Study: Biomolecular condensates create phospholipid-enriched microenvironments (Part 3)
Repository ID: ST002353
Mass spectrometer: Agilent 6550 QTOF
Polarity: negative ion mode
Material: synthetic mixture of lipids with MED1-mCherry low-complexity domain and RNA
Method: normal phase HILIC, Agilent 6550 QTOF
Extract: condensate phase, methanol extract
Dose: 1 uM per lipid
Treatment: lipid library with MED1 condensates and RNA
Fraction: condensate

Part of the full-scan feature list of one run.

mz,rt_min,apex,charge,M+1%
607.133,0.61,1.3e5,-,-
164.035,0.61,1.2e5,-,-
356.040,0.61,1.1e5,-,-
332.005,0.61,1.1e5,-,-
388.031,0.61,1.1e5,-,-
165.020,0.61,1.0e5,-,-
650.099,0.61,1.0e5,-,-
117.929,0.61,9.7e4,-,-
224.021,0.61,9.5e4,-,-
206.010,0.61,9.1e4,-,-
658.066,0.61,8.8e4,-,-
254.045,0.61,8.8e4,-,-
390.046,0.61,8.8e4,-,-
190.998,0.61,8.3e4,-,-
220.025,0.61,8.3e4,-,-
269.248,0.61,8.3e4,-,-
639.092,0.61,8.2e4,-,-
349.000,0.61,8.2e4,-,-
239.020,0.61,7.9e4,-,-
173.000,0.61,7.5e4,-,-
364.030,0.61,7.0e4,-,-
386.087,0.61,6.9e4,-,-
140.983,0.61,6.9e4,-,-
158.939,0.61,6.8e4,-,-
374.048,0.61,6.6e4,-,-
256.061,0.61,6.6e4,-,-
314.030,0.61,6.4e4,-,-
377.026,0.61,6.1e4,-,-
222.040,0.61,6.0e4,-,-
324.032,0.61,5.6e4,-,-
241.217,0.61,5.5e4,-,-
140.003,0.61,5.3e4,-,-
284.001,0.61,5.3e4,-,-
233.020,0.61,5.1e4,-,-
332.039,0.61,5.1e4,-,-
449.098,0.61,5.0e4,-,-
348.035,0.61,5.0e4,-,-
325.040,0.61,4.8e4,-,-
378.014,0.61,4.6e4,-,-
197.011,0.61,4.3e4,-,-
330.026,0.61,4.1e4,-,-
454.002,0.61,4.0e4,-,-
313.065,0.63,3.3e5,1,19
155.002,0.63,1.1e5,-,-
389.048,0.63,4.5e4,-,-
298.035,0.65,9.5e4,-,-
292.891,0.65,9.5e4,-,-
146.040,0.65,6.7e4,-,-
130.945,0.65,4.1e4,-,-
335.046,0.66,9.6e4,-,-
115.921,0.66,6.6e4,-,-
284.267,0.66,5.6e4,-,-
88.004,0.66,5.2e4,-,-
248.974,0.68,1.9e6,1,2
232.925,0.68,4.4e5,-,-
172.958,0.68,1.8e5,-,-
123.545,0.68,4.7e4,-,-
292.945,0.70,7.6e4,-,-
233.925,0.70,7.3e4,-,-
379.251,0.70,6.9e4,-,-
310.902,0.70,6.1e4,-,-
118.993,0.70,4.9e4,-,-
241.108,0.70,4.3e4,-,-
391.009,0.71,5.9e5,1,24
145.540,0.71,2.5e5,-,-
194.906,0.71,1.3e5,-,-
227.201,0.71,7.5e4,-,-
234.922,0.71,6.5e4,-,-
389.016,0.71,4.2e4,-,-
215.067,0.71,4.1e4,-,-
145.038,0.73,2.6e6,-,-
123.044,0.73,3.7e5,-,-
283.264,0.73,2.9e5,-,-
233.154,0.73,1.2e5,-,-
94.995,0.73,9.1e4,-,-
170.082,0.73,7.5e4,-,-
72.993,0.73,4.7e4,-,-
138.985,0.73,4.7e4,-,-
473.032,0.73,4.5e4,-,-
919.227,0.73,4.5e4,-,-
130.993,0.73,4.1e4,-,-
607.154,0.73,4.0e4,-,-
369.060,0.74,1.3e5,-,-
273.072,0.74,1.2e5,-,-
138.020,0.74,4.7e4,-,-
290.099,0.74,4.7e4,-,-
621.130,0.74,4.1e4,-,-
291.087,0.76,2.5e7,1,24
351.049,0.76,1.7e5,-,-
162.983,0.76,7.9e4,-,-
239.128,0.76,7.0e4,-,-
187.072,0.76,6.3e4,-,-
158.106,0.76,6.0e4,-,-
188.983,0.76,4.7e4,-,-
605.155,0.78,4.7e5,1,24
247.093,0.78,1.3e5,-,-
194.990,0.80,4.3e4,-,-
421.226,0.86,2.9e5,1,21
293.179,0.86,2.7e5,-,-
307.195,0.86,8.3e4,-,-
351.220,0.86,6.9e4,-,-
323.188,0.86,6.2e4,-,-
337.204,0.86,5.8e4,-,-
299.947,0.88,4.4e6,-,-
300.941,0.88,3.9e6,1,4
325.185,0.88,2.5e6,1,18
265.149,0.88,1.7e6,1,13
339.200,0.88,1.6e6,1,20
312.172,0.88,4.0e5,-,-
279.164,0.88,1.3e5,-,-
417.210,0.88,1.2e5,-,-
294.952,0.88,1.1e5,-,-
213.964,0.88,9.0e4,-,-
591.033,0.88,7.4e4,-,-
98.949,0.88,7.3e4,-,-
342.944,0.88,4.8e4,-,-
314.938,0.88,4.7e4,-,-
617.276,0.89,1.2e6,1,30
280.953,0.89,1.1e6,1,5
631.291,0.89,7.6e5,1,32
585.269,0.89,1.1e5,1,27
713.316,0.89,7.4e4,-,-
571.253,0.89,6.2e4,-,-
260.947,0.89,5.2e4,-,-
603.260,0.91,1.1e6,1,31
557.239,0.91,7.4e5,1,25
589.243,0.91,2.8e5,1,31
598.893,0.91,9.1e4,-,-
709.300,0.91,6.3e4,-,-
643.950,0.91,4.0e4,-,-
615.920,0.93,8.0e5,1,10
421.942,0.93,8.2e4,-,-
728.047,0.93,6.3e4,-,-
435.958,0.94,9.3e5,1,10
298.948,0.96,2.6e7,-,-
506.053,0.98,4.2e4,-,-
489.277,1.01,1.5e5,1,30
623.344,1.04,5.1e4,-,-
665.390,1.04,4.0e4,-,-
311.169,1.06,2.1e6,-,-
297.152,1.06,6.4e5,1,19
168.990,1.06,2.1e5,-,-
473.282,1.06,1.7e5,1,31
313.168,1.06,9.8e4,-,-
212.980,1.06,7.9e4,-,-
637.359,1.06,7.3e4,1,40
651.375,1.06,7.0e4,-,-
126.953,1.06,5.7e4,-,-
499.102,1.13,5.4e4,-,-
248.974,1.14,1.4e6,1,2
161.914,1.14,1.8e5,-,-
207.012,1.14,1.2e5,-,-
146.966,1.14,7.0e4,-,-
485.283,1.16,2.0e6,1,28
110.976,1.16,5.4e5,-,-
162.983,1.16,1.1e5,-,-
309.101,1.16,1.1e5,-,-
118.993,1.16,5.7e4,-,-
180.034,1.16,4.9e4,-,-
194.990,1.16,4.0e4,-,-
112.986,1.18,2.0e6,1,2
133.992,1.18,2.0e6,1,4
171.011,1.18,4.6e5,1,8
68.996,1.18,3.1e5,-,-
182.980,1.18,2.0e5,-,-
80.965,1.18,1.2e5,-,-
169.017,1.18,1.1e5,-,-
144.992,1.18,6.5e4,-,-
174.005,1.18,4.7e4,-,-
154.064,1.18,4.4e4,-,-
155.002,1.18,4.4e4,-,-
201.040,1.18,4.3e4,-,-
461.107,1.18,4.2e4,-,-
426.083,1.19,1.6e6,1,16
463.101,1.19,2.8e5,1,19
777.372,1.19,2.0e5,1,42
475.069,1.19,1.4e5,-,-
444.092,1.19,4.4e4,-,-
200.003,1.19,3.9e4,-,-
403.066,1.23,6.2e5,1,14
326.031,1.23,5.6e5,1,20
349.096,1.23,1.8e5,-,-
170.997,1.23,1.7e5,-,-
391.008,1.23,8.9e4,1,29
214.969,1.23,8.7e4,-,-
417.074,1.23,7.9e4,-,-
282.040,1.23,7.3e4,-,-
298.035,1.23,4.1e4,-,-
134.895,1.24,3.5e5,-,-
605.155,1.24,3.2e5,1,22
234.005,1.24,3.1e5,-,-
190.015,1.24,1.0e5,-,-
376.059,1.24,4.3e4,-,-
200.992,1.24,4.1e4,-,-
136.892,1.26,1.4e5,-,-
135.895,1.26,4.4e4,-,-
153.869,1.26,4.1e4,-,-
139.004,1.27,1.3e5,-,-
737.329,1.27,4.5e4,-,-
636.276,1.29,8.4e4,1,28
